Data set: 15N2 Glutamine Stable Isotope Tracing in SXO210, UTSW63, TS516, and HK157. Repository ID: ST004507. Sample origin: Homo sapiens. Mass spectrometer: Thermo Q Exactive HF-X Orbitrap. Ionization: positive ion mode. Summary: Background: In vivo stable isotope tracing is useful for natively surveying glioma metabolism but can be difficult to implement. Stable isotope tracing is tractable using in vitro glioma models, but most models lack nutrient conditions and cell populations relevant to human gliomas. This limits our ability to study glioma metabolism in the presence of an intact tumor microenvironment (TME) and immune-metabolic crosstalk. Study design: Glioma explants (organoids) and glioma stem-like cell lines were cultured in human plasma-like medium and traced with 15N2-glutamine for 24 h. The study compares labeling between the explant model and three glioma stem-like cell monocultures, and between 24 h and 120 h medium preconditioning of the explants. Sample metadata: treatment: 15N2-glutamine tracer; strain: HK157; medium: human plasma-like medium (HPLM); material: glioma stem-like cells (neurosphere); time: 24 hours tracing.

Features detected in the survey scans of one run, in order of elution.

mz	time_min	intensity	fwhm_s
299.093	2.19	1.6e5	17
301.087	2.19	7.2e4	12
123.079	2.19	5.5e4	34
254.047	2.19	5.2e4	16
304.398	2.19	4.2e4	20
109.076	2.19	4.0e4	15
279.091	2.19	3.1e4	17
176.127	2.19	2.9e4	20
88.021	2.19	2.4e4	7
240.881	2.21	3.6e4	19
216.941	2.21	3.2e4	33
209.988	2.21	2.9e4	102
181.993	2.23	3.6e4	18
112.075	2.23	2.7e4	29
365.206	2.23	2.3e4	8
482.403	2.23	2.1e4	18
355.069	2.25	4.7e4	41
128.953	2.25	4.7e4	13
250.024	2.25	3.8e4	17
268.103	2.25	3.3e4	33
167.154	2.25	2.8e4	36
250.177	2.25	2.2e4	7
94.065	2.25	2.1e4	9
150.026	2.27	2.6e4	6
285.093	2.29	3.0e4	56
232.952	2.29	2.9e4	14
302.283	2.29	2.4e4	15
104.992	2.31	5.4e4	21
812.613	2.31	4.5e4	16
146.081	2.31	4.1e4	17
135.101	2.31	3.9e4	34
747.606	2.31	3.5e4	25
628.536	2.31	3.2e4	32
393.316	2.31	2.2e4	29
228.122	2.31	2.2e4	9
193.001	2.33	2.0e5	141
214.983	2.33	8.8e4	62
385.089	2.33	4.6e4	17
254.222	2.33	3.3e4	29
393.187	2.33	3.1e4	18
275.025	2.33	2.9e4	26
76.052	2.33	2.6e4	30
142.086	2.33	2.1e4	13
208.934	2.35	4.1e4	11
415.210	2.35	3.6e4	21
178.035	2.35	2.6e4	23
745.554	2.35	2.5e4	39
251.991	2.35	2.4e4	34
127.086	2.35	2.4e4	23
238.092	2.37	3.3e4	28
96.080	2.37	2.5e4	30
75.043	2.39	4.2e4	25
138.017	2.39	2.9e4	18
259.920	2.40	5.4e4	25
332.445	2.40	3.1e4	11
212.164	2.40	3.0e4	21
262.936	2.40	2.5e4	32
226.190	2.42	1.2e5	174
332.319	2.42	5.3e4	9
230.988	2.42	3.0e4	61
207.017	2.44	2.7e5	164
170.096	2.44	4.1e4	60
232.059	2.44	3.9e4	36
136.112	2.44	2.8e4	30
127.050	2.44	2.6e4	7
202.216	2.44	2.5e4	33
193.133	2.46	3.0e4	69
105.070	2.46	2.9e4	18
119.085	2.46	2.1e4	8
227.211	2.48	3.0e4	29
284.294	2.48	2.9e4	30
160.042	2.48	2.7e4	12
250.024	2.48	2.5e4	33
121.101	2.48	2.1e4	11
213.195	2.50	4.4e4	14
332.342	2.50	3.9e4	9
304.310	2.50	3.7e4	11
757.554	2.50	2.6e4	22
448.115	2.50	2.5e4	15
373.097	2.50	2.3e4	19
98.096	2.52	2.8e4	16
258.278	2.52	2.8e4	27
144.065	2.52	2.7e4	47
731.603	2.52	2.6e4	22
247.946	2.52	2.2e4	35
212.152	2.52	2.2e4	25
118.068	2.52	2.2e4	15
741.527	2.52	2.1e4	9
716.520	2.52	2.1e4	6
393.157	2.54	3.6e4	37
141.912	2.54	2.1e4	26
148.096	2.56	9.8e4	16
224.843	2.56	5.6e4	11
332.343	2.56	3.7e4	22
129.102	2.56	3.2e4	27
286.309	2.56	3.0e4	29
251.184	2.56	2.4e4	13
306.973	2.56	2.4e4	16
160.096	2.56	2.2e4	8
157.169	2.58	1.9e5	71
270.102	2.58	3.7e4	6
137.024	2.58	3.7e4	21
225.962	2.58	3.3e4	33
663.451	2.58	3.1e4	33
243.947	2.58	2.9e4	21
156.076	2.58	2.3e4	77
207.158	2.58	2.1e4	21
153.091	2.58	2.1e4	11
215.125	2.60	2.1e4	20
167.092	2.62	2.5e5	22
372.100	2.62	2.4e4	20
144.982	2.64	1.6e5	12
146.980	2.64	6.6e4	11
318.299	2.64	2.4e4	25
247.033	2.64	2.2e4	16
130.086	2.66	1.0e5	18
250.987	2.66	2.4e4	75
320.293	2.68	5.4e4	20
224.907	2.68	5.0e4	74
124.039	2.68	3.5e4	39
89.115	2.68	2.3e4	11
170.080	2.70	2.4e5	6
212.100	2.70	2.7e4	25
216.159	2.70	2.6e4	32
226.055	2.70	2.2e4	41
393.187	2.72	3.6e4	25
387.135	2.72	2.5e4	54
332.443	2.72	2.3e4	23
354.284	2.74	3.4e4	111
235.118	2.76	6.0e4	25
139.048	2.76	3.5e4	18
182.190	2.76	3.5e4	72
212.089	2.76	3.0e4	14
115.050	2.76	2.3e4	12
142.086	2.76	2.2e4	35
465.143	2.76	2.2e4	16
72.044	2.77	4.1e4	16
212.101	2.77	3.2e4	18
250.177	2.77	2.4e4	22
98.071	2.77	2.2e4	41
176.091	2.77	2.1e4	18
217.117	2.79	4.8e4	27
244.263	2.79	4.2e4	6
216.978	2.79	4.0e4	14
275.025	2.79	2.5e4	32
118.061	2.81	1.8e5	50
214.090	2.81	9.0e4	9
223.117	2.81	6.3e4	14
117.065	2.81	5.6e4	16
259.128	2.81	4.5e4	15
100.039	2.81	2.9e4	20
393.028	2.81	2.5e4	58
121.101	2.81	2.4e4	11
135.116	2.81	2.4e4	14
194.084	2.81	2.1e4	12
245.099	2.83	2.0e5	20
128.107	2.83	3.5e4	53
131.117	2.83	3.0e4	42
231.055	2.83	2.4e4	7
365.206	2.83	2.4e4	15
252.143	2.83	2.3e4	7
153.073	2.83	2.2e4	15
96.927	2.83	2.1e4	26
101.071	2.85	1.5e5	122
261.073	2.85	4.0e4	22
250.093	2.85	3.5e4	20
769.554	2.85	2.7e4	23
129.065	2.85	2.5e4	49
212.152	2.85	2.4e4	18
393.317	2.85	2.3e4	41
156.138	2.85	2.2e4	12
226.903	2.85	2.1e4	29
124.087	2.87	7.1e4	14
395.178	2.87	6.7e4	59
168.065	2.87	5.7e4	19
134.060	2.87	5.3e4	21
158.081	2.87	4.0e4	33
630.551	2.87	2.5e4	18
188.091	2.89	9.7e4	55
106.086	2.89	7.8e4	18
155.081	2.89	2.4e4	13
134.081	2.91	9.6e4	15
224.845	2.91	5.0e4	13
152.070	2.93	2.2e5	18
124.075	2.93	3.7e4	18
603.532	2.93	2.8e4	39
232.061	2.93	2.2e4	29
198.148	2.97	4.4e4	36
153.063	2.99	2.3e5	46
150.055	2.99	2.4e4	19
202.216	2.99	2.2e4	21
96.080	2.99	2.2e4	13
250.177	2.99	2.2e4	18
150.026	2.99	2.1e4	28
168.138	2.99	2.1e4	11
355.062	3.01	2.6e5	28
160.096	3.01	2.3e4	59
424.281	3.01	2.2e4	22
747.606	3.01	2.1e4	9
215.125	3.03	2.2e4	15
148.096	3.05	3.6e4	7
97.065	3.05	3.1e4	43
236.017	3.05	3.1e4	60
198.185	3.05	2.8e4	62
745.554	3.05	2.1e4	20
200.968	3.07	2.9e4	56
753.559	3.09	2.7e4	64
189.086	3.09	2.5e4	21
232.952	3.09	2.3e4	90
123.091	3.09	2.2e4	49
156.042	3.09	2.2e4	8
170.128	3.11	3.0e5	13
225.051	3.11	1.7e5	151
137.045	3.11	2.6e4	34
724.525	3.11	2.6e4	46
118.068	3.11	2.4e4	46
128.081	3.11	2.2e4	21
247.033	3.11	2.1e4	33
762.591	3.13	5.5e4	32
718.536	3.13	3.0e4	13
731.538	3.13	2.4e4	13
93.070	3.13	2.1e4	25
94.065	3.15	2.2e4	63
368.424	3.15	2.1e4	34
126.055	3.15	2.1e4	14
232.065	3.16	1.7e5	199
220.061	3.16	3.6e4	19
228.268	3.16	3.3e4	30
770.506	3.16	2.6e4	34
318.299	3.16	2.5e4	71
312.325	3.16	2.1e4	5
482.403	3.18	2.3e4	23
212.101	3.20	4.3e4	12
289.946	3.20	4.1e4	53
770.566	3.20	2.4e4	34
211.136	3.20	2.1e4	83
263.095	3.22	4.7e4	27
251.991	3.22	2.7e4	18
178.986	3.24	2.9e4	34
783.568	3.24	2.7e4	39
212.152	3.24	2.6e4	41
231.055	3.24	2.6e4	25
212.088	3.24	2.6e4	13
153.091	3.24	2.1e4	19
214.090	3.26	1.1e5	52
89.115	3.26	3.3e4	40
185.164	3.26	2.6e4	34
230.988	3.26	2.5e4	40
194.102	3.26	2.2e4	14
263.920	3.26	2.2e4	45
246.962	3.28	3.8e4	109
75.058	3.28	2.6e4	18
236.034	3.30	5.6e4	16
383.216	3.30	2.6e4	37
313.174	3.30	2.4e4	25
176.091	3.30	2.3e4	15
372.100	3.30	2.2e4	26
83.074	3.30	2.0e4	110
156.138	3.32	2.5e4	35
178.035	3.32	2.4e4	76
365.206	3.34	3.1e4	68
326.231	3.34	2.8e4	50
284.989	3.36	3.6e4	60
212.088	3.38	2.9e4	18
319.135	3.40	6.7e4	25
75.067	3.40	3.4e4	5
103.131	3.40	2.6e4	9
154.122	3.40	2.1e4	47
273.973	3.42	8.8e4	89
232.059	3.42	3.8e4	15
130.050	3.42	3.8e4	25
782.603	3.42	2.4e4	27
250.177	3.42	2.4e4	13
745.554	3.42	2.2e4	29
108.080	3.44	5.5e4	35
140.107	3.44	3.3e4	30
238.092	3.44	2.4e4	28
448.115	3.44	2.3e4	34
766.534	3.44	2.1e4	9
419.268	3.46	2.8e4	41
275.141	3.46	2.7e4	23
118.065	3.48	3.7e4	23
115.086	3.48	2.5e4	54
231.069	3.48	2.5e4	20
164.091	3.52	2.9e5	15
297.153	3.52	3.0e4	39
98.071	3.52	2.2e4	7
162.076	3.52	2.1e4	29
169.001	3.52	2.1e4	34
236.072	3.52	2.1e4	42
146.081	3.54	1.3e5	14
214.035	3.54	4.9e4	61
300.963	3.54	3.3e4	8
98.096	3.54	2.7e4	35
158.117	3.54	2.1e4	29
141.144	3.54	2.1e4	35
127.061	3.56	4.5e4	56
212.101	3.56	3.0e4	26
114.893	3.57	3.5e4	32
387.135	3.59	2.4e4	40
167.154	3.59	2.3e4	33
208.020	3.59	2.1e4	31
247.946	3.59	2.1e4	38
199.180	3.61	1.0e5	173
116.143	3.61	6.8e4	72
252.108	3.61	4.5e4	22
82.052	3.61	4.5e4	138
262.863	3.61	3.0e4	85
173.078	3.61	2.9e4	25
362.252	3.61	2.8e4	31
421.171	3.61	2.7e4	15
241.936	3.61	2.4e4	46
100.039	3.61	2.3e4	41
431.127	3.61	2.1e4	13
139.914	3.63	1.8e5	97
114.892	3.63	6.9e4	28
213.941	3.63	4.5e4	45
252.049	3.63	3.9e4	8
262.936	3.63	3.3e4	40
372.099	3.63	2.4e4	61
118.065	3.65	3.6e4	8
96.922	3.67	2.3e5	197
286.309	3.67	2.3e4	25
112.895	3.69	2.6e5	141
273.073	3.69	4.5e4	7
144.065	3.69	2.9e4	36
224.125	3.69	2.2e4	8
94.065	3.69	2.1e4	15
257.099	3.71	8.4e4	9
224.844	3.71	4.2e4	22
184.133	3.71	3.4e4	11
275.141	3.71	2.4e4	14
384.234	3.71	2.2e4	18
173.080	3.71	2.2e4	6
197.967	3.73	6.8e4	56
217.106	3.73	4.8e4	11
200.237	3.73	3.1e4	45
156.042	3.73	2.4e4	22
215.125	3.75	2.3e4	27
246.242	3.77	2.8e4	15
83.074	3.77	2.1e4	29
212.101	3.79	2.8e4	6
302.195	3.81	2.5e4	14
245.112	3.83	7.2e4	18
224.845	3.83	2.9e4	6
171.112	3.85	3.1e5	18
167.078	3.85	4.9e4	41
368.424	3.87	2.1e4	16
338.883	3.89	2.2e4	18
103.930	3.89	2.1e4	26
127.086	3.89	2.1e4	15
207.158	3.97	3.0e4	39
284.330	3.99	2.2e4	14
194.081	4.01	7.2e4	11
118.120	4.01	2.7e4	13
254.018	4.03	4.7e4	13
238.044	4.03	3.9e4	9
141.912	4.03	2.4e4	84
121.101	4.03	2.1e4	31
100.112	4.04	6.9e4	22
176.037	4.04	4.7e4	9
224.844	4.04	4.3e4	7
239.148	4.04	3.5e4	8
257.999	4.06	4.5e4	147
148.096	4.08	7.6e4	11
202.180	4.08	3.1e4	12
164.091	4.10	5.2e4	13
192.138	4.10	2.3e4	14
174.112	4.12	6.7e4	12
74.060	4.12	4.6e4	55
232.059	4.12	3.3e4	25
118.126	4.12	2.2e4	6
97.076	4.14	7.8e4	60
85.051	4.14	4.1e4	8
297.082	4.16	2.1e4	14
239.174	4.18	2.7e4	22
239.138	4.18	2.4e4	49
94.065	4.18	2.1e4	45
231.250	4.24	7.3e4	48
672.405	4.24	2.3e4	21
231.069	4.26	2.3e4	54
212.097	4.32	3.5e4	9
172.975	4.32	3.1e4	18
442.856	4.32	2.2e4	18
274.200	4.34	2.2e4	20
430.089	4.36	4.5e4	7
191.102	4.36	3.7e4	12
179.125	4.36	2.3e4	40
160.901	4.38	2.0e5	19
146.081	4.38	2.7e4	15
116.107	4.40	4.2e4	12
134.146	4.40	3.9e4	11
212.100	4.40	3.3e4	23
128.081	4.40	2.7e4	25
212.032	4.40	2.2e4	22
279.154	4.40	2.1e4	13
137.058	4.42	1.3e5	11
250.024	4.44	2.6e4	40
377.144	4.44	2.4e4	13
150.112	4.46	2.8e5	15
